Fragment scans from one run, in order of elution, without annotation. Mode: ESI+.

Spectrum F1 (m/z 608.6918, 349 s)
LARGE, >33%: [102.0659 / 133.0834 / 177.1084 / 180.0982]
MEDIUM, 8-33%: [124.0778 / 146.0910 / 155.0954 / 181.1015 / 303.1638]
SMALL, <8%: [111.0712 / 115.0732 / 117.0891 / 131.0665 / 134.0871 / 144.0732 / 159.0967 / 166.0857 / 168.1015 / 175.0920 / 178.1116 / 182.0778 / 188.0979 / 199.1210 / 221.1331 / 304.1671 / 305.1745 / 317.1431 / 347.1526 / 358.1799 / 359.1903]

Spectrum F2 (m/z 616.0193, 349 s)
LARGE, >33%: [133.0836 / 177.1084]
MEDIUM, 8-33%: [102.0657 / 124.0780 / 144.0731 / 146.0906 / 155.0957 / 166.0870 / 168.1019 / 221.1332]
SMALL, <8%: [113.0611 / 115.0729 / 117.0891 / 131.0683 / 134.0874 / 175.0916 / 178.1122 / 180.0985 / 182.1144 / 188.1004 / 190.1146 / 199.1231 / 210.1113 / 265.1599 / 287.1358 / 307.1966 / 331.1673 / 349.1763 / 393.2022 / 419.2171 / 437.2276 / 481.2535 / 525.2753 / 569.3038 / 613.3302 / 614.3231]

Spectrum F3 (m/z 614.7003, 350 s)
LARGE, >33%: [102.0656 / 133.0836 / 144.0747 / 177.1081]
MEDIUM, 8-33%: [124.0774 / 131.0672 / 146.0917 / 155.0953 / 166.0875 / 168.1022 / 175.0921 / 180.0978 / 188.0999 / 221.1346 / 393.2031 / 437.2279]
SMALL, <8%: [117.0874 / 134.0862 / 159.0954 / 178.1129 / 181.0983 / 182.1128 / 190.1180 / 199.1185 / 212.1316 / 222.1368 / 247.1751 / 265.1572 / 287.1385 / 307.1936 / 309.1854 / 349.1737 / 375.1885 / 481.2559 / 525.2805 / 569.3089]

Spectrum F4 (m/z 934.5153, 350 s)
LARGE, >33%: [133.0831 / 177.1083 / 934.5140]
MEDIUM, 8-33%: [124.0796 / 131.0685 / 144.0738 / 146.0908 / 155.0958 / 166.0873 / 188.0974 / 199.1196 / 221.1344 / 265.1597]
SMALL, <8%: [102.0654 / 111.0702 / 117.0885 / 134.0851 / 155.0655 / 157.0820 / 159.0966 / 168.1004 / 175.0922 / 178.1101 / 179.1219 / 180.1004 / 210.1130 / 219.1179 / 222.1353 / 232.1258 / 243.1428 / 254.1375 / 309.1830 / 353.2092 / 931.4949 / 932.0202 / 932.5239]

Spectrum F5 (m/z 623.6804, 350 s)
LARGE, >33%: [102.0630 / 124.0744 / 133.0791 / 177.1025]
MEDIUM, 8-33%: [146.0856 / 155.0906 / 221.1268]
SMALL, <8%: [111.0678 / 113.0533 / 115.0707 / 117.0844 / 131.0642 / 134.0822 / 144.0690 / 159.0918 / 166.0800 / 168.0970 / 175.0862 / 178.1057 / 180.0930 / 188.0918 / 199.1159 / 265.1484 / 377.1501 / 464.1948 / 502.2274 / 621.9975]

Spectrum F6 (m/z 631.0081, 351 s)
LARGE, >33%: [102.0626 / 133.0790 / 177.1023]
MEDIUM, 8-33%: [124.0748 / 144.0691 / 146.0862 / 155.0910 / 166.0811 / 221.1260]
SMALL, <8%: [111.0669 / 113.0541 / 117.0853 / 131.0640 / 134.0826 / 147.0712 / 149.0511 / 168.0977 / 175.0861 / 178.1055 / 180.0918 / 188.0930 / 190.1095 / 199.1149 / 210.1038 / 265.1508 / 303.1532 / 331.1547 / 349.1650 / 393.1867 / 435.1957 / 437.2115 / 463.2260 / 481.2342 / 525.2587 / 569.2835 / 628.9857]

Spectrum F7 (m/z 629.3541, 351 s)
LARGE, >33%: [102.0625 / 133.0786 / 177.1027]
MEDIUM, 8-33%: [124.0743 / 134.0812 / 144.0695 / 146.0856 / 155.0909 / 166.0801 / 168.0948 / 175.0866 / 180.0921 / 188.0940 / 221.1255 / 377.1530 / 481.2373]
SMALL, <8%: [117.0846 / 121.0575 / 131.0627 / 147.0720 / 149.0533 / 178.1041 / 199.0804 / 199.1154 / 210.1068 / 265.1485 / 303.1517 / 305.1386 / 331.1533 / 349.1662 / 393.1886 / 437.2140 / 502.2313 / 525.2570 / 569.2875 / 613.3045]

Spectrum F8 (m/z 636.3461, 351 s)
LARGE, >33%: [102.0626 / 124.0739 / 133.0789 / 177.1025]
MEDIUM, 8-33%: [144.0686 / 146.0857 / 155.0906 / 166.0805 / 221.1255]
SMALL, <8%: [111.0678 / 113.0540 / 115.0694 / 117.0852 / 131.0628 / 134.0821 / 159.0930 / 168.0963 / 175.0872 / 178.1067 / 180.0910 / 188.0928 / 199.1139 / 201.1034 / 210.1054 / 222.1317 / 239.1382 / 265.1509 / 329.1631 / 343.1458 / 344.1525]

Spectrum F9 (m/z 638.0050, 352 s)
LARGE, >33%: [102.0602 / 133.0761 / 177.0986]
MEDIUM, 8-33%: [124.0711 / 146.0825 / 155.0865 / 175.0831 / 221.1202]
SMALL, <8%: [111.0645 / 113.0507 / 115.0664 / 117.0822 / 131.0602 / 134.0789 / 135.0910 / 144.0658 / 159.0890 / 166.0756 / 168.0942 / 178.1015 / 180.0894 / 188.0887 / 199.1108 / 210.0990 / 219.1053 / 344.1444]

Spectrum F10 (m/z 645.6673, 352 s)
LARGE, >33%: [124.0710 / 133.0762 / 144.0654 / 177.0984]
MEDIUM, 8-33%: [102.0605 / 134.0788 / 146.0826 / 155.0863 / 166.0772 / 168.0936 / 178.1011 / 188.0883 / 221.1211 / 437.2020 / 481.2236]
SMALL, <8%: [117.0815 / 131.0598 / 175.0824 / 180.0874 / 190.1051 / 199.1100 / 210.0977 / 219.1046 / 243.1001 / 265.1419 / 287.1269 / 305.1350 / 309.1662 / 349.1585 / 375.1697 / 393.1818 / 419.1938 / 525.2500 / 569.2678 / 613.2932]

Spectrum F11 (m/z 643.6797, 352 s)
LARGE, >33%: [102.0600 / 133.0761 / 144.0653 / 177.0988]
MEDIUM, 8-33%: [124.0717 / 146.0821 / 155.0874 / 166.0766 / 180.0873 / 188.0887 / 221.1212 / 437.2002]
SMALL, <8%: [117.0828 / 131.0619 / 134.0796 / 168.0927 / 175.0829 / 178.1026 / 190.1046 / 199.0801 / 199.1088 / 210.0981 / 265.1449 / 303.1487 / 305.1347 / 349.1577 / 393.1783 / 419.1958 / 481.2271 / 500.1992 / 518.2120 / 525.2479 / 551.2665 / 569.2733 / 613.2991]

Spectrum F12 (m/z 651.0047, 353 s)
LARGE, >33%: [133.0757 / 144.0661 / 177.0991]
MEDIUM, 8-33%: [102.0604 / 124.0715 / 131.0581 / 146.0826 / 155.0872 / 166.0773 / 188.0883 / 221.1208]
SMALL, <8%: [117.0833 / 134.0789 / 137.0514 / 152.0481 / 168.0913 / 175.0810 / 178.1012 / 180.0878 / 199.0786 / 199.1080 / 210.0988 / 232.1115 / 239.1302 / 265.1436 / 309.1644 / 375.1696 / 393.1781 / 419.1931 / 437.2017 / 481.2212]

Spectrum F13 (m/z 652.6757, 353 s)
LARGE, >33%: [102.0598 / 133.0755 / 177.0980]
MEDIUM, 8-33%: [124.0707 / 146.0825 / 155.0866 / 168.0927 / 221.1203]
SMALL, <8%: [111.0644 / 113.0510 / 115.0659 / 117.0829 / 131.0589 / 134.0788 / 144.0649 / 159.0893 / 166.0756 / 175.0801 / 178.1021 / 180.0875 / 188.0877 / 199.1105 / 210.1008]

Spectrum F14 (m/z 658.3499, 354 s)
LARGE, >33%: [124.0708 / 133.0754 / 144.0656 / 177.0980]
MEDIUM, 8-33%: [102.0597 / 146.0821 / 155.0869 / 166.0761 / 168.0927 / 188.0874 / 221.1201]
SMALL, <8%: [113.0496 / 117.0814 / 131.0602 / 134.0775 / 135.0897 / 159.0888 / 175.0828 / 178.1000 / 180.0852 / 190.1042 / 199.0796 / 199.1063 / 210.0973 / 212.1127 / 265.1432 / 287.1237 / 305.1345 / 349.1568 / 393.1783 / 437.2005 / 481.2247 / 525.2464 / 569.2656 / 613.2910]

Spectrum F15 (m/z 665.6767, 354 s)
LARGE, >33%: [133.0756 / 144.0657 / 177.0971]
MEDIUM, 8-33%: [102.0596 / 124.0701 / 131.0583 / 134.0781 / 146.0820 / 155.0862 / 166.0759 / 188.0881 / 210.0986 / 221.1209]
SMALL, <8%: [89.0520 / 111.0628 / 117.0815 / 122.0549 / 168.0909 / 175.0824 / 178.1009 / 199.1091 / 232.1108 / 254.1214 / 265.1428 / 287.1224 / 309.1663 / 393.1804 / 481.2222 / 525.2466 / 551.2531]

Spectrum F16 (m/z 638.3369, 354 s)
LARGE, >33%: [124.0697 / 133.0750 / 177.0968 / 180.0877]
MEDIUM, 8-33%: [102.0605 / 113.0503 / 117.0811 / 126.0844 / 131.0605 / 134.0757 / 144.0659 / 146.0824 / 155.0871 / 166.0758 / 168.0901 / 175.0832 / 181.0860 / 199.0733 / 210.0964 / 221.1219 / 293.1603 / 301.1393 / 303.1445 / 327.0582 / 343.1363 / 344.1425 / 347.1385 / 514.1503]
SMALL, <8%: [178.0980 / 275.1552 / 346.1443 / 361.1582 / 376.1578 / 393.1842 / 484.2000 / 516.1290]

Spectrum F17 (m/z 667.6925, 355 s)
LARGE, >33%: [102.0609 / 124.0727 / 133.0771 / 177.0997]
MEDIUM, 8-33%: [144.0664 / 146.0838 / 155.0869 / 221.1225]
SMALL, <8%: [111.0649 / 113.0507 / 115.0676 / 117.0833 / 131.0607 / 134.0808 / 147.0887 / 159.0901 / 166.0773 / 168.0946 / 175.0823 / 178.1041 / 180.0897 / 188.0900 / 190.1084 / 199.1123 / 210.0969 / 219.1084 / 265.1448]

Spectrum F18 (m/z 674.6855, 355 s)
LARGE, >33%: [124.0725 / 133.0768 / 144.0671 / 177.0997]
MEDIUM, 8-33%: [102.0606 / 134.0798 / 146.0837 / 155.0879 / 166.0789 / 168.0938 / 175.0837 / 188.0896 / 206.0668 / 221.1221]
SMALL, <8%: [131.0618 / 135.0901 / 178.1039 / 180.0892 / 190.1075 / 199.1088 / 210.1007 / 243.1035 / 265.1454 / 303.1520 / 305.1317 / 324.0853 / 393.1823 / 419.1959 / 437.2043 / 481.2292 / 519.2034 / 525.2507 / 569.2806 / 613.3002 / 657.3223 / 672.9982]

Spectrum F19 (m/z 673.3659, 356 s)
LARGE, >33%: [133.0771 / 177.1001]
MEDIUM, 8-33%: [102.0603 / 124.0721 / 144.0670 / 146.0837 / 155.0878 / 166.0782 / 168.0952 / 180.0904 / 188.0895 / 210.0999 / 221.1231 / 437.2083]
SMALL, <8%: [111.0638 / 113.0520 / 117.0819 / 131.0612 / 134.0791 / 157.0740 / 159.0885 / 175.0841 / 178.1033 / 190.1084 / 199.1127 / 206.0666 / 265.1455 / 303.1470 / 331.1484 / 349.1588 / 393.1862 / 481.2296 / 519.1967 / 525.2514 / 644.2856 / 657.3251]

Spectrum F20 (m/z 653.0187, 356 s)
LARGE, >33%: [133.0766 / 177.1004 / 180.0896]
MEDIUM, 8-33%: [102.0613 / 111.0667 / 117.0805 / 124.0711 / 126.0831 / 144.0692 / 146.0834 / 155.0897 / 166.0777 / 168.0910 / 175.0808 / 188.0881 / 201.1011 / 293.1623 / 344.1521 / 526.1894]
SMALL, <8%: [113.0517 / 147.1044 / 152.0509 / 159.0964 / 219.1071 / 221.1243 / 301.1387 / 303.1497 / 330.0820 / 345.1304 / 361.1413 / 468.2105 / 485.2299 / 526.1605 / 528.1625 / 569.2588 / 651.3090]

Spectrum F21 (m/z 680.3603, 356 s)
LARGE, >33%: [102.0614 / 133.0767 / 177.0995]
MEDIUM, 8-33%: [124.0727 / 144.0672 / 146.0837 / 155.0885 / 166.0779 / 168.0936 / 188.0898 / 221.1239]
SMALL, <8%: [113.0521 / 117.0837 / 122.0555 / 131.0608 / 134.0802 / 152.0501 / 157.0728 / 159.0893 / 174.0607 / 175.0829 / 178.1048 / 180.0878 / 196.0745 / 199.1111 / 210.1015 / 222.1279 / 232.1120 / 254.1240 / 265.1467 / 309.1700 / 324.0840 / 349.1600 / 375.1718 / 393.1841 / 649.2775]

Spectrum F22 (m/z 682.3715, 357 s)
LARGE, >33%: [102.0617 / 124.0735 / 133.0779 / 177.1014]
MEDIUM, 8-33%: [144.0680 / 146.0852 / 155.0897 / 166.0797 / 221.1243]
SMALL, <8%: [111.0679 / 113.0523 / 115.0692 / 117.0833 / 125.0747 / 126.0836 / 131.0616 / 134.0817 / 137.0543 / 157.0760 / 159.0930 / 161.1092 / 164.0956 / 168.0945 / 175.0864 / 178.1042 / 180.0910 / 188.0925 / 190.1094 / 195.1110 / 199.0833 / 199.1116 / 219.1101 / 232.1155 / 254.1221 / 393.1794 / 649.2792]

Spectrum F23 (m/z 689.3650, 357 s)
LARGE, >33%: [133.0778 / 177.1015]
MEDIUM, 8-33%: [102.0615 / 124.0733 / 144.0676 / 146.0842 / 155.0889 / 166.0792 / 168.0953 / 175.0852 / 221.1245]
SMALL, <8%: [111.0670 / 113.0540 / 115.0676 / 117.0847 / 131.0622 / 134.0810 / 149.0757 / 178.1044 / 180.0903 / 188.0918 / 190.1066 / 199.1141 / 212.1241 / 265.1454 / 349.1622 / 353.2003 / 393.1847 / 437.2105 / 481.2336 / 525.2560 / 569.2842 / 613.3054 / 687.3340 / 687.6809]

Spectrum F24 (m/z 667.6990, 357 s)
LARGE, >33%: [102.0617 / 133.0784 / 177.1008]
MEDIUM, 8-33%: [111.0643 / 124.0727 / 144.0666 / 146.0843 / 155.0896 / 161.1010 / 166.0789 / 168.0916 / 180.0926 / 188.0896 / 199.1103 / 210.1027 / 221.1247 / 227.0847 / 237.0860 / 251.0868 / 315.1516 / 478.1465]
SMALL, <8%: [111.0399 / 131.0625 / 133.0529 / 135.0811 / 175.0856 / 177.1367 / 206.0698 / 265.1463 / 292.1109 / 310.1730 / 352.1538 / 376.1622 / 484.1642 / 546.2271 / 595.3075]

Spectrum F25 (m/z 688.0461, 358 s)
LARGE, >33%: [102.0614 / 133.0778 / 177.1009]
MEDIUM, 8-33%: [111.0664 / 124.0724 / 134.0799 / 144.0676 / 146.0851 / 155.0885 / 166.0789 / 168.0954 / 178.1041 / 180.0901 / 188.0910 / 190.1071 / 199.1140 / 221.1252 / 265.1483]
SMALL, <8%: [117.0831 / 131.0634 / 175.0867 / 181.0947 / 210.1018 / 287.1289 / 305.1693 / 309.1759 / 331.1517 / 349.1586 / 391.1602 / 393.1822 / 481.2299 / 507.2522 / 523.2438 / 595.2961 / 613.3116 / 657.3299]

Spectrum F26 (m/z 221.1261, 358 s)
LARGE, >33%: [135.0349 / 163.0291]
MEDIUM, 8-33%: [95.0496 / 105.0631 / 106.0638 / 107.0426 / 123.0348 / 123.0568 / 131.0395 / 133.0928 / 140.1025 / 145.0221 / 145.0604 / 149.0508 / 150.0534 / 161.9783 / 166.0742 / 176.0350 / 177.0359 / 178.0132 / 179.0543 / 205.0311 / 217.0889]
SMALL, <8%: [105.0264 / 115.0444 / 115.0636 / 117.0077 / 118.0269 / 136.0572 / 146.1877 / 150.0193 / 159.0646 / 162.0770 / 164.0415 / 185.0562 / 203.0153]

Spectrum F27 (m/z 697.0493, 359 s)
LARGE, >33%: [102.0621 / 124.0739 / 133.0784 / 177.1013]
MEDIUM, 8-33%: [111.0653 / 131.0623 / 134.0827 / 144.0681 / 146.0848 / 155.0902 / 166.0791 / 175.0856 / 221.1255]
SMALL, <8%: [113.0525 / 115.0693 / 117.0849 / 142.0825 / 147.0920 / 156.0931 / 157.0773 / 159.0912 / 164.0957 / 168.0963 / 176.0896 / 178.1047 / 180.0911 / 188.0913 / 190.1088 / 199.1142 / 210.1050 / 219.1096 / 232.1171 / 239.1295 / 243.1391 / 307.1832 / 309.1696]

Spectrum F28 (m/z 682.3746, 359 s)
LARGE, >33%: [124.0737 / 133.0775 / 177.1025 / 180.0910]
MEDIUM, 8-33%: [102.0632 / 111.0665 / 113.0522 / 126.0867 / 134.0818 / 144.0676 / 146.0849 / 155.0881 / 160.0312 / 166.0797 / 168.0933 / 175.0860 / 181.0949 / 182.1019 / 188.0913 / 195.0643 / 196.0815 / 199.1117 / 210.0985 / 221.1243 / 231.0929 / 253.0693 / 254.1331 / 293.1717 / 355.1342 / 389.0985 / 398.1152 / 523.1850 / 536.1401 / 537.2075 / 680.2507 / 680.3633]

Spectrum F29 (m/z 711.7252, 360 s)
LARGE, >33%: [102.0624 / 124.0738 / 133.0790 / 177.1024]
MEDIUM, 8-33%: [144.0694 / 146.0857 / 155.0899 / 168.0964 / 175.0864 / 180.0899 / 221.1255]
SMALL, <8%: [111.0666 / 113.0543 / 115.0679 / 117.0856 / 131.0624 / 134.0832 / 159.0933 / 161.1085 / 166.0804 / 178.1047 / 188.0925 / 190.1107 / 199.1154 / 210.1049 / 219.1081 / 222.1299 / 265.1489 / 293.1129 / 317.1350 / 349.1674 / 460.1954 / 585.2739 / 586.2761 / 708.3904 / 709.3853]

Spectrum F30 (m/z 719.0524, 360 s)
LARGE, >33%: [133.0790 / 144.0691 / 177.1021]
MEDIUM, 8-33%: [102.0620 / 124.0739 / 146.0856 / 155.0904 / 166.0810 / 168.0970 / 175.0861 / 180.0913 / 188.0919 / 221.1260]
SMALL, <8%: [113.0527 / 117.0845 / 131.0637 / 134.0846 / 159.0937 / 178.1053 / 190.1085 / 199.1171 / 210.1030 / 222.1272 / 265.1487 / 289.1453 / 301.1405 / 309.1747 / 349.1617 / 426.2096 / 479.2210 / 481.2308 / 525.2592 / 594.2972 / 613.3031 / 657.3237 / 716.6792]

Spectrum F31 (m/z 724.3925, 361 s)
LARGE, >33%: [133.0787 / 144.0683 / 177.1019]
MEDIUM, 8-33%: [102.0625 / 117.0856 / 124.0738 / 134.0824 / 146.0860 / 155.0900 / 166.0811 / 168.0947 / 175.0829 / 180.0914 / 188.0923 / 221.1256]
SMALL, <8%: [111.0685 / 131.0625 / 137.0535 / 178.1045 / 190.1074 / 196.0745 / 199.1126 / 210.1044 / 219.1095 / 232.1135 / 254.1270 / 265.1493 / 331.1540 / 349.1691 / 375.1775 / 391.1705 / 393.1871 / 407.0676 / 419.2031 / 551.2749 / 595.3168]

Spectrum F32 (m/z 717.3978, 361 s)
LARGE, >33%: [133.0784 / 144.0693 / 177.1018]
MEDIUM, 8-33%: [102.0627 / 124.0734 / 146.0853 / 155.0904 / 166.0820 / 180.0923 / 221.1263 / 265.1467]
SMALL, <8%: [111.0679 / 117.0847 / 122.0564 / 126.0854 / 131.0637 / 134.0791 / 168.0951 / 175.0863 / 177.1326 / 178.1067 / 188.0922 / 190.1104 / 193.0980 / 210.1035 / 219.1085 / 305.1396 / 305.1686 / 309.1772 / 349.1594 / 350.1725 / 393.1892 / 421.2102 / 437.2126 / 701.3583 / 702.3524]

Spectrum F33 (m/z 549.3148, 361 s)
LARGE, >33%: [299.1600 / 300.1683]
MEDIUM, 8-33%: [301.1708 / 424.2368 / 425.2434 / 549.3160]
SMALL, <8%: [133.0782 / 285.1437 / 302.1731 / 426.2485]

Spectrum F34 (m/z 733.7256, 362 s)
LARGE, >33%: [133.0785 / 144.0690 / 177.1016]
MEDIUM, 8-33%: [102.0621 / 124.0737 / 146.0850 / 155.0898 / 166.0800 / 168.0968 / 175.0870 / 180.0926 / 188.0935 / 199.1133 / 221.1242]
SMALL, <8%: [113.0548 / 115.0690 / 117.0832 / 131.0607 / 134.0810 / 178.1065 / 179.1124 / 187.0827 / 190.1079 / 210.1023 / 219.1105 / 232.1157 / 265.1489 / 287.1324 / 393.1892 / 415.2288 / 481.2353 / 507.2484 / 595.3080 / 607.2811 / 613.3077 / 657.3153]

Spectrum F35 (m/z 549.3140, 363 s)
LARGE, >33%: [299.1593 / 300.1674]
MEDIUM, 8-33%: [301.1695 / 424.2355 / 425.2426 / 549.3141]
SMALL, <8%: [227.1404 / 285.1425 / 302.1712 / 426.2467]

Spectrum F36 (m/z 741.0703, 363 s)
LARGE, >33%: [124.0734 / 133.0782 / 177.1007]
MEDIUM, 8-33%: [102.0620 / 131.0600 / 134.0822 / 144.0677 / 146.0850 / 155.0894 / 166.0790 / 168.0945 / 178.1046 / 180.0920 / 221.1238]
SMALL, <8%: [111.0666 / 113.0527 / 117.0843 / 135.0860 / 137.0563 / 139.0443 / 159.0950 / 161.1089 / 164.0975 / 175.0861 / 182.0384 / 188.0906 / 190.1086 / 199.1124 / 203.1102 / 210.1028 / 232.1181 / 254.1292 / 263.0920 / 265.1488 / 438.2065 / 616.2815]

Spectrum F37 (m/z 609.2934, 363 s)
LARGE, >33%: [180.0911 / 303.1529]
MEDIUM, 8-33%: [181.0941 / 182.0700 / 484.2160]
SMALL, <8%: [124.0685 / 164.0604 / 287.1220 / 304.1553 / 305.1611 / 317.1302 / 361.1548 / 485.2174]

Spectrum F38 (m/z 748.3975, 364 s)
LARGE, >33%: [133.0777 / 177.1009]
MEDIUM, 8-33%: [102.0617 / 124.0732 / 144.0688 / 146.0840 / 155.0886 / 166.0802 / 168.0962 / 178.1049 / 180.0918 / 188.0912 / 199.1146 / 221.1234 / 265.1477 / 468.2223 / 593.2990 / 746.3412]
SMALL, <8%: [115.0708 / 117.0852 / 131.0617 / 134.0814 / 155.0612 / 175.0864 / 179.1105 / 181.0938 / 190.1097 / 222.1278 / 232.1124 / 243.1360 / 303.1530 / 329.1303 / 454.1725 / 569.2745 / 594.3018 / 621.2982]

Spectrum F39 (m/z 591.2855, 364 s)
LARGE, >33%: [299.1226 / 466.2085]
MEDIUM, 8-33%: [300.1258 / 464.1920 / 467.2119 / 591.2852]
SMALL, <8%: [133.0783 / 177.1025 / 297.1063 / 301.1334 / 406.1899 / 465.1962 / 468.2138 / 589.2697]

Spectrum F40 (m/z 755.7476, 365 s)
LARGE, >33%: [102.0624 / 124.0736 / 133.0784 / 177.1022]
MEDIUM, 8-33%: [117.0842 / 131.0625 / 134.0831 / 144.0672 / 146.0853 / 155.0903 / 166.0804 / 168.0937 / 175.0844 / 180.0919 / 199.1124 / 221.1241]
SMALL, <8%: [89.0536 / 111.0673 / 125.0743 / 156.0959 / 159.0925 / 171.0999 / 178.1066 / 188.0921 / 190.1123 / 222.1276 / 232.1178 / 243.1284 / 254.1236 / 265.1451 / 293.1693 / 299.1630 / 321.2000 / 343.1490 / 399.2088 / 450.1909]

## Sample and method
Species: Homo sapiens
MS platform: maXis
Study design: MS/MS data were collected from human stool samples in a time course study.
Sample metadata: method: maXis instrument, MS/MS; material: stool
Data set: Human Stool Study from Human Stool
Keywords: Human, Time Course, Stool
MassIVE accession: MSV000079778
